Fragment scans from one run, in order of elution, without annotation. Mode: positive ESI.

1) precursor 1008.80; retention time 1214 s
Product m/z,INTENSITY
657.54,100
941.67,87
639.54,83
923.71,69
727.61,47
621.62,44
449.42,44
959.77,10
531.40,9
603.62,8
515.35,7
443.46,7
431.35,7
429.38,6
671.60,5
595.63,5
331.20,4
497.48,4
513.46,4
425.48,4
405.41,4
745.66,4
413.49,4
387.37,3
905.73,3
389.42,3
653.59,3
451.47,3

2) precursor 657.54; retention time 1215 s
Product m/z,INTENSITY
639.65,100
595.66,12
621.56,12
449.32,11
443.44,9
469.41,8
429.61,7
613.60,7
565.61,7
291.31,5
473.48,5
425.45,5
329.32,5
451.50,4
411.41,4
531.39,4
453.44,4
211.17,3

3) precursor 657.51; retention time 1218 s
Product m/z,INTENSITY
639.52,100
621.67,23
429.62,12
469.53,9
449.32,8
471.40,7
513.42,7
263.12,6
341.35,6
411.42,6
443.31,5
455.32,5
531.25,5
603.59,5
545.22,5
503.55,5
381.44,5
321.26,4
361.26,4
595.60,4
247.16,4
515.51,4
399.48,4
265.23,3
353.19,3

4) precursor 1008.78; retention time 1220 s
Product m/z,INTENSITY
657.58,100
941.75,93
639.61,88
923.79,70
449.42,51
727.61,50
621.54,44
959.90,11
443.46,9
515.38,9
431.48,8
671.54,7
531.33,6
595.63,6
429.47,6
425.43,6
497.50,6
331.31,5
603.48,5
745.64,5
413.37,4
513.45,4
389.43,3
577.64,3
451.45,3

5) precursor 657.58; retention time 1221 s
Product m/z,INTENSITY
639.64,100
621.64,19
603.66,13
443.55,10
263.04,7
513.49,6
449.30,4
613.72,4
311.43,4
389.22,4
515.44,4
487.59,4
329.15,4
425.63,4
577.75,4
433.37,4
395.57,3
413.28,3
451.26,3
245.27,3

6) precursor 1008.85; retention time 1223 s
Product m/z,INTENSITY
657.51,100
941.68,87
639.60,80
923.85,57
449.34,49
727.69,43
621.63,40
959.86,11
515.43,9
923.24,8
615.50,6
531.30,6
443.42,6
671.61,6
603.57,5
429.31,5
425.33,5
431.49,5
513.38,4
595.61,4
405.37,4
577.47,4
497.45,4
413.33,3
905.85,3
331.35,3
653.64,3
745.60,3
389.31,3

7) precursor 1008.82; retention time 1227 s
Product m/z,INTENSITY
657.63,100
941.75,87
639.61,81
923.80,66
727.69,47
449.38,45
621.51,45
959.76,14
515.45,9
531.35,8
443.46,8
431.48,7
603.59,6
595.61,5
429.49,5
425.47,5
671.69,5
497.37,5
905.83,5
513.48,4
405.42,4
331.36,4
615.52,4
413.34,4
653.64,3
389.40,3
533.41,3

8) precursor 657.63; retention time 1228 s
Product m/z,INTENSITY
639.61,100
621.65,17
531.43,11
449.42,10
613.58,10
469.38,9
429.42,9
513.70,7
443.38,6
515.36,6
451.34,6
229.04,5
427.33,5
331.36,5
565.64,4
389.42,4
445.56,4
603.74,4
495.49,4
289.40,4
239.11,4
243.31,4
455.54,4
279.22,3

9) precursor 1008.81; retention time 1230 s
Product m/z,INTENSITY
657.53,100
941.77,94
639.56,86
923.79,68
449.40,49
727.59,48
621.59,40
959.75,11
515.32,8
429.39,7
595.57,7
603.64,7
531.38,6
431.36,5
443.49,5
497.47,5
671.63,5
513.47,5
331.22,4
577.58,3
389.40,3
425.48,3
387.35,3
615.47,3
451.48,3
745.70,3

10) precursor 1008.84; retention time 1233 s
Product m/z,INTENSITY
657.63,100
639.60,91
941.78,78
923.78,64
727.63,49
449.35,47
621.58,41
959.80,10
515.43,9
603.49,7
443.40,6
431.29,6
531.51,6
429.47,6
671.61,5
497.41,5
905.78,5
387.31,5
615.46,4
533.48,4
425.46,4
331.40,4
451.39,4
513.37,4
745.63,4
413.46,4
595.60,3
653.62,3

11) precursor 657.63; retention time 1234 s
Product m/z,INTENSITY
639.52,100
621.48,16
443.45,11
449.28,11
613.59,9
429.32,6
425.52,6
469.40,6
595.56,5

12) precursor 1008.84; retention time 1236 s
Product m/z,INTENSITY
657.59,100
941.77,91
639.53,84
923.75,59
621.61,46
449.42,44
727.69,41
515.45,10
429.46,9
443.42,9
671.67,8
431.36,8
531.33,7
959.70,7
905.73,5
603.55,5
331.33,5
513.37,5
595.63,5
425.49,5
689.70,5
653.38,4
497.55,4
413.43,3
533.47,3
405.36,3

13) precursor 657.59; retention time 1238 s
Product m/z,INTENSITY
639.65,100
621.60,27
449.40,15
429.35,13
389.40,9
613.77,8
451.49,8
513.31,8
469.58,7
443.39,6
403.27,5
487.57,5
251.23,5
371.47,5
415.71,5
253.22,4
425.49,4
531.12,4
597.55,4
245.08,4
411.41,4
331.03,3
573.37,3
533.81,3
381.45,3

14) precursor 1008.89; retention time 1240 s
Product m/z,INTENSITY
657.58,100
941.69,89
639.55,89
923.67,74
449.36,49
621.52,47
727.71,46
431.49,9
443.41,8
959.78,8
515.39,8
531.50,7
429.45,6
603.56,6
595.56,6
671.65,5
577.46,5
653.65,5
905.73,4
389.41,4
425.37,4
331.29,4
405.39,3
513.47,3
387.29,3
413.41,3
745.76,3

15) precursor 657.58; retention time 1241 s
Product m/z,INTENSITY
639.56,100
621.71,16
443.46,14
429.40,8
469.58,7
531.41,6
387.45,5
595.62,5
425.44,5
449.39,4
329.13,4
307.40,4
513.46,4
585.54,4
389.42,4
393.54,4
451.49,4
289.14,4
503.52,4
263.29,4
291.28,3
515.70,3
431.33,3

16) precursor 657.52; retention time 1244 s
Product m/z,INTENSITY
639.57,100
621.58,16
603.66,11
425.51,8
449.44,6
429.43,6
443.40,5
595.60,5
293.27,5
513.27,5
451.56,5
299.58,4
341.48,4
613.53,4
515.66,4
544.05,4
577.55,4
453.61,4
529.43,3
547.60,3
229.20,3
583.59,3

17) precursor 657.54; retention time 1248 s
Product m/z,INTENSITY
639.65,100
621.60,17
449.37,15
429.35,9
443.44,9
247.33,8
595.63,8
329.42,7
497.63,6
273.21,5
533.41,5
397.51,5
565.64,5
425.54,4
473.45,4
371.25,4
579.60,4
471.51,4
613.57,4
249.34,3

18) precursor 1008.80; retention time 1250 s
Product m/z,INTENSITY
657.56,100
941.71,98
639.50,84
923.67,68
727.63,52
449.34,48
621.53,45
429.40,11
959.81,10
515.47,9
443.45,9
531.39,8
603.63,7
431.32,7
331.29,6
905.91,6
413.42,5
451.43,5
613.58,5
513.53,5
671.51,5
595.48,5
615.52,4
389.38,4
497.29,4
405.30,4
425.54,4
653.64,4
577.71,3

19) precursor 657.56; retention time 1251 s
Product m/z,INTENSITY
639.64,100
449.33,14
443.51,11
269.29,8
621.51,7
513.55,6
531.50,6
425.45,4
469.40,4
330.97,4
365.30,3
487.66,3
387.40,3
249.21,3

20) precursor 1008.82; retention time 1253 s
Product m/z,INTENSITY
657.53,100
941.69,92
639.61,83
923.77,72
727.63,48
449.36,46
621.56,42
515.43,7
429.43,7
959.77,7
443.37,7
603.66,7
425.43,6
431.30,6
595.63,6
671.55,5
513.42,5
531.56,5
331.24,5
389.39,4
497.51,4
451.63,4
533.45,4
905.70,4
689.65,3
653.60,3
387.30,3
745.69,3

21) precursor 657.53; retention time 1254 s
Product m/z,INTENSITY
639.51,100
621.53,18
449.38,11
331.28,9
429.49,8
443.46,7
595.47,7
469.64,5
613.77,4
451.43,4
579.67,4
373.41,3
359.59,3
425.29,3
261.14,3
309.09,3
511.56,3
263.21,3

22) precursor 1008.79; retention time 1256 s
Product m/z,INTENSITY
941.75,100
657.66,99
639.54,91
923.72,80
621.57,52
449.40,46
727.56,43
515.49,14
443.44,11
959.92,10
595.57,10
603.62,8
657.06,7
531.37,7
429.44,7
905.69,6
431.42,6
513.39,6
331.20,6
389.42,6
671.54,5
577.63,5
387.45,4
497.44,4
745.63,4
469.34,3
425.48,3

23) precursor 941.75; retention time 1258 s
Product m/z,INTENSITY
923.73,100
727.53,45
621.57,13
639.64,7
425.69,7
497.51,7
331.39,5
515.37,5
437.35,4
657.51,3

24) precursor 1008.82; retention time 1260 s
Product m/z,INTENSITY
941.68,100
639.51,96
657.56,94
923.72,73
727.65,56
449.45,55
621.52,46
959.76,13
671.56,9
515.39,9
603.60,8
443.48,8
429.44,7
595.63,7
531.24,7
497.56,7
431.39,6
577.67,6
331.30,6
405.50,5
413.46,5
653.61,5
425.44,5
513.52,4
389.38,4
615.64,4
533.48,4
689.57,4
495.41,3
745.65,3
387.39,3

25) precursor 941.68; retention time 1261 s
Product m/z,INTENSITY
923.75,100
727.77,23
639.69,13
621.48,11
425.50,7
515.26,4
657.61,3
497.53,3
481.11,3
473.16,3

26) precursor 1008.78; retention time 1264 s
Product m/z,INTENSITY
657.58,100
941.79,79
639.58,76
923.77,66
727.60,44
449.41,42
621.57,38
959.76,11
531.48,7
429.35,7
515.38,6
497.42,6
603.49,6
443.41,6
413.43,5
671.65,5
595.61,5
331.35,4
577.69,4
745.82,4
451.45,3

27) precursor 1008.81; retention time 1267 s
Product m/z,INTENSITY
941.72,100
657.62,99
639.61,83
923.74,67
727.66,52
449.32,51
621.60,43
443.39,10
497.44,9
603.60,8
959.74,8
515.51,6
595.72,6
429.32,6
431.38,6
331.28,5
615.46,5
513.47,5
413.25,5
671.56,5
389.39,5
425.46,4
745.72,4
531.30,4
533.54,4
453.45,4
905.61,3
369.47,3

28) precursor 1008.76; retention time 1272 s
Product m/z,INTENSITY
941.75,100
657.63,94
639.51,75
923.80,60
727.59,48
449.39,40
621.57,37
959.88,12
515.45,8
431.50,7
429.38,5
603.58,5
443.33,5
387.29,4
497.42,4
671.47,4
595.61,4
425.44,4
613.79,4
301.26,3
513.57,3
451.45,3
531.35,3
745.58,3

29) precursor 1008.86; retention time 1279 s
Product m/z,INTENSITY
657.60,100
941.64,88
639.58,80
923.80,69
449.39,48
727.66,47
621.63,40
959.81,16
431.45,8
443.33,8
603.56,7
515.48,7
531.36,6
425.44,5
429.43,5
413.35,4
689.63,4
595.58,4
331.31,4
495.31,4
671.61,4
405.19,3
497.52,3
533.54,3

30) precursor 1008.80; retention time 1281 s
Product m/z,INTENSITY
657.53,100
639.57,89
941.70,85
923.82,61
621.57,45
727.64,43
449.40,36
959.65,8
595.51,8
413.45,7
615.40,6
515.47,6
405.38,6
531.53,5
429.43,5
389.43,4
671.63,4
431.42,4
469.43,4
906.02,4
923.17,4
331.36,4
603.58,3
653.49,3
425.58,3
745.63,3
533.41,3

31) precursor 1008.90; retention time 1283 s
Product m/z,INTENSITY
657.59,100
941.67,93
639.55,89
923.74,70
621.64,50
449.39,47
727.67,42
959.84,12
531.41,9
595.63,8
443.36,7
905.68,5
497.57,5
515.36,5
431.34,5
713.50,5
331.31,5
425.53,5
653.65,4
405.52,4
671.41,4
513.34,4
603.65,4
673.66,4
387.38,3
481.36,3
369.45,3
429.45,3
389.37,3

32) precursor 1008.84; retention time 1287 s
Product m/z,INTENSITY
657.60,100
941.87,90
923.71,77
639.55,74
449.34,49
727.65,47
621.51,41
941.25,15
443.37,11
531.38,8
595.54,8
429.40,8
905.75,7
515.38,7
959.68,7
603.59,7
431.44,6
425.47,6
577.67,6
331.23,6
615.21,4
671.70,4
745.79,4
479.61,4
888.08,4
369.57,3
387.26,3

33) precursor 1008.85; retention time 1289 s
Product m/z,INTENSITY
657.63,100
639.59,85
941.73,75
923.68,71
449.41,51
727.61,46
621.61,42
515.42,10
959.79,9
671.54,8
531.37,7
513.48,7
603.54,6
331.35,6
497.50,5
443.34,5
431.28,5
615.56,5
595.57,5
369.42,4
413.63,4
405.48,4
451.56,3
389.24,3
425.53,3
613.67,3
429.47,3

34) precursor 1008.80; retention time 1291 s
Product m/z,INTENSITY
657.62,100
639.65,88
941.77,87
923.82,63
727.61,52
449.41,45
621.51,42
515.41,8
443.48,7
331.33,7
603.62,6
671.64,5
429.40,5
615.41,5
531.36,4
425.35,4
959.70,4
513.50,4
533.40,4
905.74,4
389.27,3
469.44,3
413.40,3
613.51,3
387.16,3

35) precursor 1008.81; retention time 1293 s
Product m/z,INTENSITY
657.60,100
941.82,83
639.56,81
923.72,65
727.67,56
449.38,44
621.63,33
959.81,9
331.12,8
429.48,8
515.53,7
595.57,7
425.39,6
615.51,6
577.70,5
513.40,5
603.67,4
673.39,4
431.33,4
653.64,4
389.24,4
443.58,4
469.37,4
497.40,3
453.51,3

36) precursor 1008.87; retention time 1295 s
Product m/z,INTENSITY
639.59,100
657.60,96
923.68,91
941.79,68
727.68,49
449.31,46
621.65,39
959.71,14
443.31,12
531.55,9
389.40,7
595.50,6
603.50,6
429.39,6
533.40,5
513.34,5
331.21,5
317.41,5
515.29,4
425.31,4
745.83,4
469.30,4
413.32,4
405.45,4
653.65,3

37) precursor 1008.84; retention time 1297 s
Product m/z,INTENSITY
657.63,100
941.74,84
639.57,73
727.68,56
923.77,54
621.58,42
449.40,37
595.62,9
443.42,8
515.46,8
429.54,7
959.68,7
531.45,6
431.34,6
905.72,5
671.54,5
653.63,5
497.55,4
745.63,4
603.64,4
469.55,4
513.43,3
411.41,3

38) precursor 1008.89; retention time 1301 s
Product m/z,INTENSITY
657.52,100
639.59,97
941.77,91
923.68,66
727.66,53
621.52,47
449.31,40
515.45,12
443.35,12
959.69,12
429.42,11
431.27,8
615.36,8
603.44,7
331.31,6
745.67,6
513.45,5
595.61,5
531.45,5
577.57,4
905.92,4
955.81,4
389.40,3
713.51,3

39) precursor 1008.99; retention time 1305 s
Product m/z,INTENSITY
657.56,100
639.60,96
941.72,81
923.69,66
449.39,46
621.61,46
727.74,36
531.35,13
413.56,9
671.59,8
443.52,7
429.38,6
689.56,6
603.70,6
515.47,5
745.68,5
959.78,5
331.22,5
513.41,5
653.49,5
387.34,5
905.76,5
369.39,4
585.43,4
417.48,4
431.42,4
579.65,4
389.55,4
479.55,3
321.40,3
425.40,3

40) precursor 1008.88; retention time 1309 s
Product m/z,INTENSITY
639.47,100
657.60,83
923.76,72
941.77,54
727.67,51
449.45,45
621.57,29
603.46,10
431.34,9
531.46,8
595.58,7
371.26,7
331.42,7
451.51,7
959.66,6
671.48,6
455.77,5
653.45,5
515.46,4
965.65,4
429.45,4
513.33,4
443.54,4
363.20,4
395.35,4
301.28,3
471.58,3
555.26,3
329.33,3
713.54,3

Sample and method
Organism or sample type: Celastrus orbiculatus
Mass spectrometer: Thermo LTQ
Project: 20200424 Celastrace orbiculatus CBNU
